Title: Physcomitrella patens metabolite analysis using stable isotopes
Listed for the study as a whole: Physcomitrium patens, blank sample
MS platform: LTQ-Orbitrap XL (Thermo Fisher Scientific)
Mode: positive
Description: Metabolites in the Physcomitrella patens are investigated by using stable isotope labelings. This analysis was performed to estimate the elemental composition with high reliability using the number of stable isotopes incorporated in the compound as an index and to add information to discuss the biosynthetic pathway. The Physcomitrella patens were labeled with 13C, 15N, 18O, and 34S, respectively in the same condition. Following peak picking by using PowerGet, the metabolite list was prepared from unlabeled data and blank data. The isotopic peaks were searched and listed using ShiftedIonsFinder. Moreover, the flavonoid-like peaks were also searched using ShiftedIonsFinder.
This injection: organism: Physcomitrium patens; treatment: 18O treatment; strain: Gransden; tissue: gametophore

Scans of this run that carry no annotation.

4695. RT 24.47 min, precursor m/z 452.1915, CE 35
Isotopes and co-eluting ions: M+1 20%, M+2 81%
mass,height
434.0655,1.00
416.3141,0.03
323.0765,0.25
313.1519,0.36
311.1053,0.53
309.0685,0.11
305.1412,0.60
303.1193,0.04
287.2001,0.04
182.1675,0.04

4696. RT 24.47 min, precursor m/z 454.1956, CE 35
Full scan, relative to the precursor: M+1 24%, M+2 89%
mass,height
436.2874,0.73
434.1228,0.48
325.1173,0.34
315.1655,0.04
313.0793,1.00
311.0390,0.32
307.0641,0.43
305.2050,0.44
184.0913,0.06
182.1613,0.03

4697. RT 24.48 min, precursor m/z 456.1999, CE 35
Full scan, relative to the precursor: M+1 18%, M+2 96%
mass,height
438.0786,0.37
436.1426,1.00
327.0777,0.35
315.0359,0.60
313.1104,0.77
311.0490,0.20
309.2539,0.09
307.2219,0.79
287.1040,0.03
184.1591,0.05

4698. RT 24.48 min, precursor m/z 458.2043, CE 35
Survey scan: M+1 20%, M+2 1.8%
mass,height
440.0304,0.31
438.2178,0.95
329.0904,0.31
315.0933,1.00
313.1131,0.34
311.1325,0.09
309.1224,0.66
186.1369,0.04
184.1028,0.04
166.1987,0.03

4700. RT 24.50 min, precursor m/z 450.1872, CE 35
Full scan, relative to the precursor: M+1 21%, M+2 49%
mass,height
433.0563,0.06
432.1400,0.70
321.0659,0.23
311.0907,1.00
309.0913,0.30
304.2340,0.03
303.1297,0.69
285.2138,0.03
182.1087,0.04
164.0969,0.04

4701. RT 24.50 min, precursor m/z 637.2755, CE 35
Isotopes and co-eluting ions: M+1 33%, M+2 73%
mass,height
619.2668,1.00
618.3600,0.20
617.2222,0.12
609.2632,0.21
608.4189,0.05
591.3450,0.12
500.1602,0.05
482.2011,0.03
474.1741,0.09
472.2880,0.05

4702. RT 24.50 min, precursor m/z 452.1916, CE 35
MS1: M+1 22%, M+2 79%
mass,height
434.1100,1.00
323.2928,0.17
322.6586,0.06
313.1039,0.38
312.2515,0.04
311.1054,0.45
309.0281,0.11
305.0847,0.58
303.1792,0.05
182.1801,0.03

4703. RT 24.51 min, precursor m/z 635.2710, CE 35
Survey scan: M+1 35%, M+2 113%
mass,height
617.1723,1.00
607.1544,0.20
589.3055,0.13
498.1363,0.05
480.1642,0.04
472.2389,0.11
470.1401,0.02
454.2303,0.04

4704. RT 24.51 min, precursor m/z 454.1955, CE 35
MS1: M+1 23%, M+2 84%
mass,height
444.8580,0.06
436.1054,0.91
434.2434,0.63
418.2507,0.05
325.1121,0.34
313.1976,1.00
311.0926,0.38
307.2540,0.56
305.1706,0.45
184.0959,0.06

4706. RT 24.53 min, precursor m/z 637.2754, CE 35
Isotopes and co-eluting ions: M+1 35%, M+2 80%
mass,height
620.2175,0.33
619.2501,0.89
618.4228,0.56
617.2518,1.00
609.2569,0.19
607.1602,0.20
591.2775,0.08
589.2909,0.11
474.2494,0.10
472.1235,0.16

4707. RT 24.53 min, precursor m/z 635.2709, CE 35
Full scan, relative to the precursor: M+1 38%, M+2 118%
mass,height
617.1802,1.00
607.2208,0.19
589.2809,0.12
498.0723,0.05
480.2397,0.03
472.3049,0.11
454.2403,0.05

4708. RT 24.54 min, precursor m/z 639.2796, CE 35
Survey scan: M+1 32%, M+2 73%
mass,height
621.1258,1.00
619.4307,0.17
611.2386,0.18
610.4391,0.04
593.3892,0.07
591.2479,0.05
502.2003,0.04
476.2791,0.05
474.2620,0.08
456.2341,0.03

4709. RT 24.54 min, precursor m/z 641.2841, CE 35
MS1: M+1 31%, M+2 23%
mass,height
623.2664,1.00
622.3972,0.21
621.1312,0.31
613.3648,0.16
612.6921,0.10
595.2794,0.05
593.1951,0.10
504.2294,0.04
476.2816,0.13
458.0510,0.05

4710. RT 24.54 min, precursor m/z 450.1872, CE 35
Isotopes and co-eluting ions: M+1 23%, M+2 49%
mass,height
432.1188,1.00
321.0868,0.21
311.0893,0.83
309.0819,0.29
303.0862,0.63
285.2368,0.04
182.1372,0.04
180.1383,0.02
164.0560,0.04

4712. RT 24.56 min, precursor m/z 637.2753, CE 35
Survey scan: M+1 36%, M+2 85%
mass,height
620.2368,0.30
619.2945,0.95
618.3813,0.49
617.2585,1.00
609.2523,0.15
607.1924,0.13
591.2848,0.08
589.3101,0.08
474.2612,0.08
472.2652,0.11

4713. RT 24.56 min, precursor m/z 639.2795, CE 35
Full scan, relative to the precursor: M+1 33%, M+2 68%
mass,height
621.2578,1.00
620.4172,0.25
619.1725,0.19
611.2248,0.13
610.4576,0.04
593.3501,0.06
591.2960,0.04
484.2990,0.03
476.3112,0.04
474.3007,0.06

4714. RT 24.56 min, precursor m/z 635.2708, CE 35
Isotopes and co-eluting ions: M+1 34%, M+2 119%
mass,height
617.1932,1.00
607.1542,0.12
589.3575,0.08
498.1891,0.02
480.2831,0.02
472.2001,0.07
454.3074,0.03

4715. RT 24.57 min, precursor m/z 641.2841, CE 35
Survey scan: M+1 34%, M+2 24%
mass,height
623.2653,1.00
622.4066,0.24
621.2952,0.18
620.6791,0.07
613.3376,0.12
612.4964,0.03
595.3715,0.04
593.3745,0.05
504.3459,0.03
476.2335,0.08

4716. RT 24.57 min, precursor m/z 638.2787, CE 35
mass,height
620.1505,1.00
618.3699,0.07
610.3104,0.09
609.2828,0.02
592.2983,0.06
501.2645,0.02
475.2234,0.04
474.2167,0.02

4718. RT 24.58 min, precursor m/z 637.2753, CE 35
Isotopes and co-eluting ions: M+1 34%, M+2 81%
mass,height
620.2499,0.35
619.2598,0.90
618.4047,0.56
617.3056,1.00
609.2093,0.07
607.2222,0.07
591.4069,0.05
589.2487,0.05
474.2789,0.03
472.2477,0.06

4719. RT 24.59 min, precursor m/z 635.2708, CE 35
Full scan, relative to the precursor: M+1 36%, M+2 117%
mass,height
617.2237,1.00
607.2006,0.06
589.2693,0.05
472.1882,0.04

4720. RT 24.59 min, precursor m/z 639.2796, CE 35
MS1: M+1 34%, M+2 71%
mass,height
621.2927,1.00
620.3699,0.15
619.2870,0.09
618.6492,0.03
611.2596,0.05
593.3099,0.03
484.1183,0.02
474.2331,0.02

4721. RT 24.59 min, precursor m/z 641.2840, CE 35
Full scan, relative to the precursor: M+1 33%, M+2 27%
mass,height
623.3105,1.00
622.2553,0.14
621.2713,0.14
620.4738,0.03
613.3123,0.05
595.3854,0.03
593.3281,0.03
476.2667,0.03

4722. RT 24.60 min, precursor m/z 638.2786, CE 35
mass,height
620.2200,1.00
619.4905,0.27
618.3355,0.07
617.6136,0.03
610.2217,0.06
609.3935,0.03
592.3822,0.05
475.3090,0.03

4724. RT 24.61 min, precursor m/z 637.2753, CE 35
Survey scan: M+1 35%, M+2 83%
mass,height
620.3303,0.29
619.2870,1.00
618.4095,0.57
617.2365,0.97
609.2054,0.03
607.1804,0.04
591.3211,0.02
589.1682,0.03
472.1326,0.04

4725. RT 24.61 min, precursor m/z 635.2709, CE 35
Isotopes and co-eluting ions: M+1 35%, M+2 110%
mass,height
617.2359,1.00
607.3649,0.03
589.2579,0.03

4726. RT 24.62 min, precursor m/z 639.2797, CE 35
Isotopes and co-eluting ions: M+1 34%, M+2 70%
mass,height
621.2363,1.00
620.4670,0.22
619.3141,0.10
611.2761,0.03
593.3746,0.03

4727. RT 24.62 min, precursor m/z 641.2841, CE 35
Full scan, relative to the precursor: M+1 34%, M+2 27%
mass,height
623.3312,1.00
622.4897,0.17
621.2240,0.13
620.4473,0.02
613.2867,0.03
595.1996,0.03

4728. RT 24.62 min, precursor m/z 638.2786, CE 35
mass,height
620.2779,1.00
619.4218,0.19
618.3823,0.08
617.4407,0.02
610.2131,0.03
592.4448,0.03

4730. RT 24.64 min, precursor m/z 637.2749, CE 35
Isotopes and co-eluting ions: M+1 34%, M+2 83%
mass,height
620.2167,0.36
619.2816,0.95
618.4196,0.60
617.2831,1.00
609.2885,0.03
607.2603,0.04
591.3433,0.03
589.2244,0.02
472.1702,0.02

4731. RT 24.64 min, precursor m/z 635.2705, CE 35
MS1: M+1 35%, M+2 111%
mass,height
617.2039,1.00
607.1559,0.03
589.3182,0.03

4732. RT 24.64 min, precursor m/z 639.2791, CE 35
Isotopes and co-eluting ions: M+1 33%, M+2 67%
mass,height
621.1742,1.00
619.3322,0.09
611.1395,0.03
593.3032,0.02

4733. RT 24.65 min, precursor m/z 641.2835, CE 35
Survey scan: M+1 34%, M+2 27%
mass,height
623.1738,1.00
621.1887,0.14
613.1196,0.04
595.3298,0.02
593.1451,0.02

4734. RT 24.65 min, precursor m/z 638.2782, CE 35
mass,height
620.1823,1.00
618.3437,0.07
610.2122,0.04
592.2156,0.04

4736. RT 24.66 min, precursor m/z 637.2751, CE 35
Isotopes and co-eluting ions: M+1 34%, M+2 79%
mass,height
620.2434,0.26
619.2700,1.00
618.2562,0.39
617.2075,0.90
609.2159,0.04
607.2286,0.04
591.3121,0.04
589.2885,0.04
474.2359,0.02
472.3183,0.03

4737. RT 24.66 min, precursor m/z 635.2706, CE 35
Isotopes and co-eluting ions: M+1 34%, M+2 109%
mass,height
617.2121,1.00
607.2646,0.04
589.3007,0.05
472.2581,0.03

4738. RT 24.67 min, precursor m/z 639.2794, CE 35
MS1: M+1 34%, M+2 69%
mass,height
621.1777,1.00
619.3498,0.10
611.2533,0.04
593.4140,0.03
591.2943,0.02
474.2630,0.02

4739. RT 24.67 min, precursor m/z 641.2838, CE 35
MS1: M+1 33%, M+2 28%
mass,height
623.2073,1.00
621.1738,0.17
613.3427,0.05
595.3422,0.03
593.3123,0.03
476.2288,0.03

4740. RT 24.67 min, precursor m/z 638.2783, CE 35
mass,height
620.2495,1.00
619.4842,0.23
618.2656,0.09
610.2686,0.09
609.1681,0.03
592.3212,0.07
483.2383,0.02
475.1988,0.03
474.3348,0.02

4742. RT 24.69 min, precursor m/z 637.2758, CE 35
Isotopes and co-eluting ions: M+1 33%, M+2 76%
mass,height
620.2317,0.30
619.2445,1.00
618.2404,0.40
617.2502,0.90
609.2476,0.11
607.1846,0.10
591.3129,0.06
589.2407,0.08
474.2659,0.05
472.2537,0.08

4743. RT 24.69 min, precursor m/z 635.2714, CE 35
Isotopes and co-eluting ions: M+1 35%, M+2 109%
mass,height
617.2612,1.00
607.1696,0.09
589.2552,0.09
498.2088,0.02
480.2444,0.02
472.2002,0.06
454.2515,0.02

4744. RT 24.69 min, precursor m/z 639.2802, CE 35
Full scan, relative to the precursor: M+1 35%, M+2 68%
mass,height
621.3519,1.00
620.7433,0.63
619.3525,0.17
618.6662,0.07
611.2526,0.16
610.4176,0.05
593.2911,0.10
591.2269,0.07
476.2199,0.05
474.0788,0.08

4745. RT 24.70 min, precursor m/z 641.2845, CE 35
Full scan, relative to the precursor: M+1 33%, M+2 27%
mass,height
623.2338,1.00
622.3893,0.23
621.2883,0.24
620.3572,0.05
613.2783,0.14
612.5347,0.05
595.2876,0.05
593.3278,0.07
486.3042,0.04
476.2264,0.08

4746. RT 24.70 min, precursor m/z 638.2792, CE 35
mass,height
620.2853,1.00
619.4506,0.38
618.4059,0.12
617.3291,0.03
610.3123,0.15
609.2416,0.07
592.3839,0.11
591.4199,0.04
475.2579,0.06
474.2454,0.05

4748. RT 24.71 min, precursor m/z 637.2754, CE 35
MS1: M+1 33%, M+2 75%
mass,height
620.2635,0.28
619.2689,1.00
618.2551,0.36
617.2273,0.95
609.2227,0.15
607.2989,0.15
591.2824,0.08
589.2236,0.14
474.3063,0.07
472.2714,0.12

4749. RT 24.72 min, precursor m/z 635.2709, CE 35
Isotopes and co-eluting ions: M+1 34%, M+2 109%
mass,height
617.2499,1.00
607.3018,0.16
599.3109,0.02
589.2277,0.13
498.2554,0.03
480.2932,0.04
472.2736,0.08
454.2484,0.04

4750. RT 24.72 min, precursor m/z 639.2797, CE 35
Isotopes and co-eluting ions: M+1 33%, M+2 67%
mass,height
621.2523,1.00
620.4103,0.26
619.2418,0.18
611.2360,0.19
610.4253,0.07
593.2744,0.10
591.3576,0.07
484.1771,0.04
476.2751,0.06
474.2362,0.09

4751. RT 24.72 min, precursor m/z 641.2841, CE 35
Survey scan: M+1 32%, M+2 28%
mass,height
623.2584,1.00
622.4396,0.22
621.2741,0.35
620.3906,0.05
613.3187,0.22
612.3843,0.07
595.4272,0.07
593.3347,0.10
486.3158,0.05
476.1138,0.14

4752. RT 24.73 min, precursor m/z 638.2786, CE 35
mass,height
620.2718,1.00
619.3923,0.65
618.2477,0.11
610.1971,0.23
609.2187,0.14
592.2962,0.19
591.2576,0.08
475.2635,0.07
474.3157,0.10
473.2035,0.04

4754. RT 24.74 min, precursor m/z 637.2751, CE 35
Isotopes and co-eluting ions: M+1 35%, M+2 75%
mass,height
620.2868,0.29
619.2602,0.77
618.4322,0.52
617.2608,1.00
609.2328,0.17
607.2141,0.18
591.2831,0.13
589.2510,0.15
474.1851,0.09
472.1094,0.15

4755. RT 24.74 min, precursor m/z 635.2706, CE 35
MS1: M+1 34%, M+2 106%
mass,height
617.2075,1.00
607.2001,0.20
599.2520,0.03
589.2943,0.16
498.1735,0.04
480.2349,0.05
472.2410,0.11
470.1987,0.02
454.2582,0.04
398.2115,0.03

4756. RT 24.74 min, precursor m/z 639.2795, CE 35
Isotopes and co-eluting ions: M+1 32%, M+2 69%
mass,height
621.2603,1.00
620.4122,0.18
619.1605,0.24
611.2903,0.26
593.3919,0.12
591.2343,0.10
502.2732,0.05
484.3409,0.05
476.2702,0.07
474.2604,0.09

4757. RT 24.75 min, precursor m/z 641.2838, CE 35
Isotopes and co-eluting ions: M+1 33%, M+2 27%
mass,height
623.2390,1.00
622.4325,0.27
621.3182,0.38
620.3350,0.06
613.3290,0.27
612.3911,0.08
595.2939,0.09
593.2995,0.14
486.2942,0.06
476.1282,0.17

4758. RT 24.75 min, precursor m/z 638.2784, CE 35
mass,height
620.2662,1.00
619.4769,0.56
618.4045,0.16
617.4374,0.05
610.2288,0.24
609.3807,0.13
592.3406,0.17
591.3713,0.08
475.2600,0.10
474.2477,0.09

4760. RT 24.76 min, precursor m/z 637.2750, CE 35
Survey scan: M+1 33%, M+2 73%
mass,height
620.3517,0.27
619.2479,0.92
618.2319,0.39
617.2252,1.00
609.2559,0.19
608.3130,0.09
607.2084,0.21
591.3242,0.12
589.2285,0.17
472.2357,0.13

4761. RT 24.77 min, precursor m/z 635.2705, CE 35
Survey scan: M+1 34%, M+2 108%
mass,height
617.1809,1.00
607.1821,0.22
599.2419,0.02
589.2844,0.17
498.1838,0.05
480.1945,0.05
472.2786,0.11
470.2155,0.03
454.2128,0.04
398.2930,0.02

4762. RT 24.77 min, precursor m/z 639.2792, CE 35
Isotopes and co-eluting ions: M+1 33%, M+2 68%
mass,height
621.2825,1.00
620.4539,0.36
619.2766,0.21
611.2568,0.26
610.3690,0.07
593.3059,0.13
591.2411,0.11
484.2440,0.07
476.2772,0.08
474.3126,0.08

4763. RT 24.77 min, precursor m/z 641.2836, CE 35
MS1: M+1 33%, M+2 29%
mass,height
623.2399,1.00
622.4448,0.28
621.2773,0.42
613.2756,0.30
612.4012,0.08
595.3510,0.09
593.3099,0.17
504.1753,0.07
486.3241,0.07
476.2343,0.16

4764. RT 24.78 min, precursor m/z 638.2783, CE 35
mass,height
620.2478,1.00
619.4294,0.24
618.4008,0.13
610.2492,0.23
609.3035,0.08
592.3994,0.17
591.4609,0.05
483.2360,0.05
475.1758,0.10
474.2271,0.06

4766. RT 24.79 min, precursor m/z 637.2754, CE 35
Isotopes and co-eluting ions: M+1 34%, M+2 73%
mass,height
620.2965,0.28
619.2564,0.77
618.4160,0.52
617.2319,1.00
609.1982,0.18
607.2236,0.20
591.3321,0.17
589.2382,0.16
474.2131,0.10
472.1550,0.16

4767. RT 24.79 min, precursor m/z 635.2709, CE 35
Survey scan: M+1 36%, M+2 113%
mass,height
617.1909,1.00
607.1954,0.20
599.2128,0.02
589.2441,0.17
498.1230,0.05
480.1923,0.05
472.2128,0.12
470.1173,0.02
454.2573,0.05
398.2218,0.02

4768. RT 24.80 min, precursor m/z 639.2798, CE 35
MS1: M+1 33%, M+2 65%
mass,height
621.2256,1.00
620.3715,0.31
619.2764,0.25
611.3195,0.24
610.4039,0.08
593.3100,0.13
591.1796,0.11
502.1915,0.08
476.2752,0.09
474.1445,0.13

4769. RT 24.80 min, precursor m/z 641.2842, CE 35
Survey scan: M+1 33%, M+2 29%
mass,height
623.2782,1.00
622.4769,0.30
621.3274,0.33
620.6306,0.14
613.2537,0.31
612.4235,0.08
595.3273,0.09
593.2379,0.16
486.3037,0.08
476.2278,0.17

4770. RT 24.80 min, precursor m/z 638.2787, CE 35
mass,height
620.2416,1.00
619.4335,0.25
618.3594,0.14
610.1819,0.26
609.0941,0.08
592.3284,0.15
483.2236,0.06
475.2416,0.09
474.2951,0.06
473.2498,0.06

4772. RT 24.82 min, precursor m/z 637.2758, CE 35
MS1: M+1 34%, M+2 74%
mass,height
620.1847,0.29
619.2722,0.89
618.3910,0.62
617.2031,1.00
609.2400,0.22
607.1713,0.24
591.2897,0.16
589.2766,0.19
474.3062,0.11
472.1743,0.21

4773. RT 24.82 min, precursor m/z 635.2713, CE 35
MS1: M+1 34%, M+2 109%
mass,height
617.2215,1.00
607.1986,0.23
599.2687,0.02
589.3013,0.21
498.1599,0.06
480.2218,0.05
472.2981,0.14
470.1252,0.03
454.2212,0.05
398.3214,0.03

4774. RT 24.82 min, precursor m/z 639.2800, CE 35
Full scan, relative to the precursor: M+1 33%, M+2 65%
mass,height
621.2839,1.00
620.4595,0.42
619.2662,0.30
611.2167,0.30
610.4407,0.11
593.3215,0.16
591.2672,0.11
502.3171,0.08
484.3038,0.07
474.2276,0.14

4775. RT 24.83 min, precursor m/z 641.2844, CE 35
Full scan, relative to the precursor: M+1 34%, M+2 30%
mass,height
623.2761,1.00
622.3536,0.19
621.3701,0.34
620.7625,0.17
613.2487,0.29
612.5031,0.12
595.3129,0.09
593.2396,0.21
504.2549,0.08
476.3144,0.16

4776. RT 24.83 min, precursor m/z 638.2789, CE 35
mass,height
620.2164,1.00
619.3954,0.28
618.3077,0.12
610.2087,0.25
609.3998,0.09
592.3401,0.20
501.1376,0.06
475.2297,0.10
474.2734,0.06
473.2325,0.05

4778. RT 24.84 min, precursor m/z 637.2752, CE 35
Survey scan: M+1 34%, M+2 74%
mass,height
620.2167,0.30
619.2783,0.80
618.3694,0.57
617.2034,1.00
609.2706,0.21
608.3992,0.13
607.1669,0.27
591.2554,0.19
589.2516,0.20
472.1091,0.20

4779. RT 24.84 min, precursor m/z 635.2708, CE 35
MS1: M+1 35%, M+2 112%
mass,height
617.1682,1.00
607.2001,0.24
599.2481,0.03
589.2114,0.24
498.1345,0.06
480.1618,0.06
472.2181,0.14
470.2555,0.03
454.2130,0.06
398.1399,0.02

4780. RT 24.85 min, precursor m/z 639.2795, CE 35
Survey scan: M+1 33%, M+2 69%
mass,height
621.2380,1.00
620.4518,0.25
619.3401,0.24
611.1610,0.33
593.3318,0.17
591.3630,0.11
502.2654,0.08
484.2579,0.07
476.2288,0.09
474.2604,0.14

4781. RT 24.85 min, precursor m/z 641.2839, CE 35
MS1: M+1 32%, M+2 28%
mass,height
623.2383,1.00
622.4124,0.27
621.2818,0.56
620.2341,0.08
613.2766,0.29
612.6119,0.18
595.3882,0.11
593.2847,0.21
504.1988,0.08
476.2858,0.17

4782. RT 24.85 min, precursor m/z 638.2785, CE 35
mass,height
620.2552,1.00
619.4517,0.52
618.3897,0.20
610.3282,0.27
609.4522,0.17
592.3166,0.23
591.3665,0.10
500.4113,0.06
475.2597,0.12
474.2258,0.12

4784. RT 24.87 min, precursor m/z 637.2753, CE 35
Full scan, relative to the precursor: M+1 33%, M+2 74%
mass,height
620.2942,0.27
619.2285,0.85
618.2391,0.43
617.2231,1.00
609.2175,0.24
607.1652,0.27
591.2977,0.19
589.2180,0.23
474.1890,0.11
472.2131,0.22

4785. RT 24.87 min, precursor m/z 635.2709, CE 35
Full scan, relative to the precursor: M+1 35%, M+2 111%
mass,height
617.2134,1.00
607.1183,0.25
599.2789,0.03
589.3512,0.23
498.1524,0.06
480.2747,0.05
472.2098,0.14
470.2296,0.04
454.2331,0.06
398.3009,0.03

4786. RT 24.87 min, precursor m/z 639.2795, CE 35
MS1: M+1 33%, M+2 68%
mass,height
621.3457,1.00
620.7236,0.61
619.3389,0.34
618.6694,0.11
611.2695,0.40
593.2853,0.24
591.2043,0.21
502.2499,0.12
476.3048,0.13
474.2386,0.15

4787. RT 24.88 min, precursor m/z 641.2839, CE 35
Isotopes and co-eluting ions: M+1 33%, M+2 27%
mass,height
623.2750,1.00
622.4760,0.35
621.3060,0.63
620.3934,0.11
613.2455,0.40
612.4138,0.16
595.3537,0.13
593.3271,0.30
504.2116,0.10
476.2530,0.26

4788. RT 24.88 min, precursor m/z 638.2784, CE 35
mass,height
620.2458,1.00
619.4572,0.65
618.2373,0.18
610.2222,0.32
609.3730,0.20
592.2631,0.30
591.2458,0.11
590.2855,0.08
475.2243,0.12
474.2417,0.12

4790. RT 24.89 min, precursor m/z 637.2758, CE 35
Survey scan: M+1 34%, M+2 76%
mass,height
620.2278,0.28
619.2544,0.76
618.4203,0.56
617.2520,1.00
609.1617,0.26
608.2451,0.12
607.1885,0.25
591.2669,0.20
589.2151,0.25
472.1848,0.21

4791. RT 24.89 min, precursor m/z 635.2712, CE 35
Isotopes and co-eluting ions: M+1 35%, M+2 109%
mass,height
617.2281,1.00
607.2096,0.26
599.3394,0.04
589.2165,0.27
498.3171,0.06
480.2260,0.05
472.3294,0.14
470.1714,0.03
454.2462,0.07
398.2536,0.03

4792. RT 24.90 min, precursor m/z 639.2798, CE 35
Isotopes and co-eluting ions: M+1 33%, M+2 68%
mass,height
621.2592,1.00
620.4896,0.41
619.2867,0.40
611.1976,0.43
610.3732,0.11
593.2977,0.22
591.3368,0.20
502.1865,0.09
476.2836,0.12
474.0891,0.20

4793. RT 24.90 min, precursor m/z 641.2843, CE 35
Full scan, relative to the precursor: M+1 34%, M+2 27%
mass,height
623.2934,1.00
622.4694,0.31
621.1179,0.76
613.3648,0.42
612.4871,0.16
595.2463,0.14
593.2088,0.41
504.1894,0.11
486.0839,0.10
476.2482,0.27

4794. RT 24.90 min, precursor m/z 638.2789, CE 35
mass,height
620.2471,1.00
619.1736,0.24
618.2438,0.13
610.2118,0.32
609.2497,0.11
592.4029,0.24
591.4562,0.08
590.2793,0.07
475.2516,0.10
473.2468,0.07

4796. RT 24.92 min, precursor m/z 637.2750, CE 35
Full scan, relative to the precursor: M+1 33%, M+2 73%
mass,height
620.2363,0.26
619.2169,0.85
618.2449,0.34
617.2534,1.00
609.2275,0.31
607.2165,0.24
591.2701,0.19
590.2903,0.12
589.2540,0.25
472.2260,0.20

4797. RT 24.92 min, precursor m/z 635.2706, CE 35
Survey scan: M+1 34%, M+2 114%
mass,height
617.2020,1.00
607.2140,0.28
599.1365,0.03
589.2422,0.31
498.1671,0.06
480.2015,0.06
472.2079,0.16
470.1559,0.05
454.2275,0.07
398.3188,0.03

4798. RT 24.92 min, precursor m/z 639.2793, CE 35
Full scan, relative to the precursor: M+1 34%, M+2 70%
mass,height
621.2579,1.00
620.3151,0.25
619.2755,0.34
611.2176,0.35
610.3871,0.10
593.3171,0.19
591.1358,0.20
476.2336,0.10
474.1690,0.17
456.1255,0.07

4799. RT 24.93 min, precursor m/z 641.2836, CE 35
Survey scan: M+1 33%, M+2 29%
mass,height
623.2587,1.00
622.4601,0.41
621.2874,0.70
620.3414,0.12
613.2216,0.47
612.4059,0.14
595.2846,0.15
593.3002,0.36
504.2084,0.10
476.2531,0.27

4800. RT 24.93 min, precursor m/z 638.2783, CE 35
mass,height
620.2416,1.00
619.4113,0.98
618.3441,0.21
617.2088,0.11
610.2792,0.39
609.1890,0.33
592.3121,0.35
591.3110,0.18
475.2471,0.13
474.2687,0.18

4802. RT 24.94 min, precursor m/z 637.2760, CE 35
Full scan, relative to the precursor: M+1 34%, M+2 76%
mass,height
620.2523,0.28
619.2484,0.90
618.2153,0.37
617.2218,1.00
609.1786,0.28
607.2027,0.29
591.2308,0.22
589.1876,0.25
474.2067,0.12
472.2709,0.21

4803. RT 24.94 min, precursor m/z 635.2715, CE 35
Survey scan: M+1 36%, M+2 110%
mass,height
617.1985,1.00
607.1332,0.28
599.2502,0.03
589.2712,0.28
498.1865,0.05
480.1551,0.05
472.1953,0.15
470.1686,0.04
454.2684,0.07
398.1981,0.03

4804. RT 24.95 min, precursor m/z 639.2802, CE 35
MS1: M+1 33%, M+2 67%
mass,height
621.2459,1.00
620.4105,0.28
619.1899,0.39
611.2571,0.37
610.3900,0.11
593.2888,0.20
591.3672,0.17
502.2809,0.08
476.2988,0.10
474.0905,0.18

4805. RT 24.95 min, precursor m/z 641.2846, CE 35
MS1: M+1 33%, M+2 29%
mass,height
623.3034,1.00
622.4252,0.27
621.3091,0.53
620.6896,0.25
613.3495,0.42
612.4391,0.16
595.3674,0.15
593.1860,0.37
476.2490,0.25
458.2729,0.10

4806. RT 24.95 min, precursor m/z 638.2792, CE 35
mass,height
620.2441,1.00
619.3730,0.24
618.4531,0.15
617.7480,0.06
610.2505,0.30
609.3157,0.11
592.3871,0.23
591.4796,0.08
475.2870,0.11
474.2237,0.08

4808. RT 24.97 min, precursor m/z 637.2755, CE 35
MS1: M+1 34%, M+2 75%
mass,height
620.3550,0.28
619.2459,0.76
618.4307,0.50
617.2884,1.00
609.1889,0.25
607.1974,0.25
591.3139,0.20
589.2390,0.23
474.2089,0.11
472.2377,0.21

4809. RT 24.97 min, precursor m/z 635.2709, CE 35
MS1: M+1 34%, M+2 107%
mass,height
617.2163,1.00
607.1315,0.30
599.2990,0.03
589.2734,0.25
498.2642,0.06
480.1689,0.06
472.2363,0.14
470.2400,0.05
454.2615,0.06
398.3440,0.03

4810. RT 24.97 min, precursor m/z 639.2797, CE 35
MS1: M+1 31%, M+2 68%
mass,height
621.2427,1.00
620.3480,0.27
619.2879,0.32
611.2267,0.32
610.3959,0.11
593.3423,0.17
591.2098,0.17
502.1819,0.08
476.3012,0.09
474.2675,0.14

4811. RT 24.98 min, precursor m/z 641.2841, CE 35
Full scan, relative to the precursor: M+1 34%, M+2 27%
mass,height
623.2877,1.00
622.4489,0.39
621.2863,0.70
620.3558,0.11
613.3179,0.43
612.4603,0.15
595.3105,0.13
593.1611,0.35
476.2359,0.24
458.2431,0.10

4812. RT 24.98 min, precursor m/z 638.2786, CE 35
mass,height
620.1872,1.00
619.2538,0.54
618.3664,0.20
617.1995,0.07
610.2542,0.31
609.1435,0.23
592.2798,0.26
591.3083,0.13
475.2790,0.14
474.2267,0.13

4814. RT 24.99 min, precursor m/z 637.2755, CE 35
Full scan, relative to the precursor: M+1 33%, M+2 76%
mass,height
620.2151,0.24
619.2422,0.87
618.2858,0.45
617.2040,1.00
609.2639,0.26
608.3054,0.12
607.1603,0.24
591.2153,0.16
589.2896,0.23
472.2029,0.18

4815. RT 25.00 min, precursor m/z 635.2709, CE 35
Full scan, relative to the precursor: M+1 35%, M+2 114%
mass,height
617.2203,1.00
607.2393,0.27
599.4028,0.03
589.2022,0.23
498.1634,0.06
480.1892,0.05
472.2399,0.15
470.1675,0.04
454.2022,0.06
398.1713,0.03

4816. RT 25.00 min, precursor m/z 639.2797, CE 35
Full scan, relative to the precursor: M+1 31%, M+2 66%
mass,height
621.2433,1.00
620.3752,0.37
619.2796,0.30
611.2113,0.32
610.4020,0.15
593.2511,0.20
591.3452,0.14
502.2762,0.07
476.3210,0.10
474.2112,0.16

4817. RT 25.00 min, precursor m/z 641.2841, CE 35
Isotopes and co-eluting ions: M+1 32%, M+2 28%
mass,height
623.2601,1.00
622.2542,0.22
621.0861,0.62
613.2459,0.41
612.3338,0.10
595.3622,0.11
593.3096,0.21
504.2482,0.07
476.2481,0.22
458.2604,0.08

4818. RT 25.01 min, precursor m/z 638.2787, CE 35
mass,height
620.2278,1.00
619.2372,0.60
618.3849,0.18
617.3207,0.08
610.2303,0.30
609.1673,0.24
592.2713,0.23
591.3289,0.13
475.3137,0.10
474.2700,0.15

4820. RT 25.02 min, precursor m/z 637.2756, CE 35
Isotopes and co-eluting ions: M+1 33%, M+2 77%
mass,height
620.1899,0.29
619.2774,0.90
618.3948,0.52
617.2428,1.00
609.2819,0.26
607.1762,0.25
591.2554,0.15
589.3176,0.21
474.2567,0.16
472.2489,0.15

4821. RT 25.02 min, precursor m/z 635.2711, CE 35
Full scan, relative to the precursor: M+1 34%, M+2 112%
mass,height
617.2475,1.00
607.1746,0.27
599.3304,0.03
589.2610,0.22
498.2377,0.05
480.1736,0.06
472.1716,0.16
470.2427,0.04
454.2782,0.06

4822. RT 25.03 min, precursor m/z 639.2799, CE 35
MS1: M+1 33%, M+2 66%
mass,height
621.2563,1.00
620.3775,0.26
619.3186,0.25
618.7116,0.10
611.2698,0.32
610.3736,0.09
593.3962,0.16
591.3104,0.12
476.3000,0.09
474.1415,0.16

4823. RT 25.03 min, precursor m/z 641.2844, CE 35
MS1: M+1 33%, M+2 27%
mass,height
623.2835,1.00
622.4506,0.47
621.2319,0.60
613.3189,0.43
612.2478,0.12
595.2834,0.11
593.3433,0.21
476.2693,0.20
475.4904,0.08
458.2757,0.08

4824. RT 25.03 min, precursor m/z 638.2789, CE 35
mass,height
620.2258,1.00
619.2177,0.42
618.2565,0.12
610.2209,0.32
609.2100,0.17
592.2573,0.23
591.2318,0.08
475.2239,0.11
474.2975,0.09
473.3605,0.08

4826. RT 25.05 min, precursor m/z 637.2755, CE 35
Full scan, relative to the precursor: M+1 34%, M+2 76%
mass,height
620.2045,0.30
619.2355,1.00
618.2580,0.44
617.1957,0.97
609.2766,0.22
608.4362,0.16
607.1105,0.23
591.2546,0.19
589.2612,0.19
472.1320,0.21

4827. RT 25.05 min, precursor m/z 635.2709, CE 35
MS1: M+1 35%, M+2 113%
mass,height
617.2161,1.00
607.2476,0.24
606.6426,0.02
589.2751,0.20
498.2119,0.05
480.1642,0.05
472.2825,0.13
470.1951,0.03
454.1673,0.06
398.1879,0.03

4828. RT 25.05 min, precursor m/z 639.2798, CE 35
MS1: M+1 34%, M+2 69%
mass,height
621.2358,1.00
620.3953,0.29
619.2557,0.29
611.2393,0.33
610.4921,0.10
593.2892,0.13
591.1745,0.14
502.1686,0.07
476.2319,0.08
474.2238,0.15

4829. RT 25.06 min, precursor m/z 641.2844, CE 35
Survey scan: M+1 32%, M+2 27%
mass,height
623.2589,1.00
622.3417,0.32
621.2164,0.48
620.3529,0.10
613.2857,0.39
612.4026,0.10
595.3658,0.09
593.3895,0.17
476.2272,0.23
458.2429,0.08

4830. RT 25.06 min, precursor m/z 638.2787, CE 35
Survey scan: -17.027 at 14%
mass,height
620.2448,1.00
619.4406,0.71
618.3381,0.17
610.2299,0.35
609.1961,0.23
592.4048,0.22
591.3333,0.12
475.2742,0.13
474.2211,0.13
473.1990,0.07

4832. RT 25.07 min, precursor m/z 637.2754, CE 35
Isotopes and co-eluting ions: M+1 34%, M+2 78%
mass,height
620.2540,0.24
619.2950,0.83
618.3782,0.58
617.1974,1.00
609.2393,0.22
608.3892,0.12
607.2405,0.22
591.2927,0.14
589.2767,0.19
472.2032,0.16

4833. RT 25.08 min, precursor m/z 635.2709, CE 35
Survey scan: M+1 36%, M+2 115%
mass,height
617.2606,1.00
607.2048,0.26
599.2526,0.03
589.2901,0.20
498.3138,0.04
480.0958,0.04
472.2698,0.15
470.2188,0.03
454.2136,0.05
398.3111,0.02

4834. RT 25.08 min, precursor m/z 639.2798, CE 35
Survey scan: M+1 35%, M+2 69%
mass,height
621.2330,1.00
620.4210,0.33
619.2720,0.27
611.2531,0.33
610.3721,0.10
593.2957,0.15
591.1905,0.11
502.2900,0.07
476.2526,0.09
474.2405,0.12

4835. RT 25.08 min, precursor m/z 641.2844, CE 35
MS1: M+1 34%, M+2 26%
mass,height
623.2533,1.00
622.3712,0.27
621.2609,0.46
620.4384,0.09
613.3539,0.28
612.7025,0.18
595.2825,0.10
593.3630,0.19
476.2311,0.22
458.2496,0.09
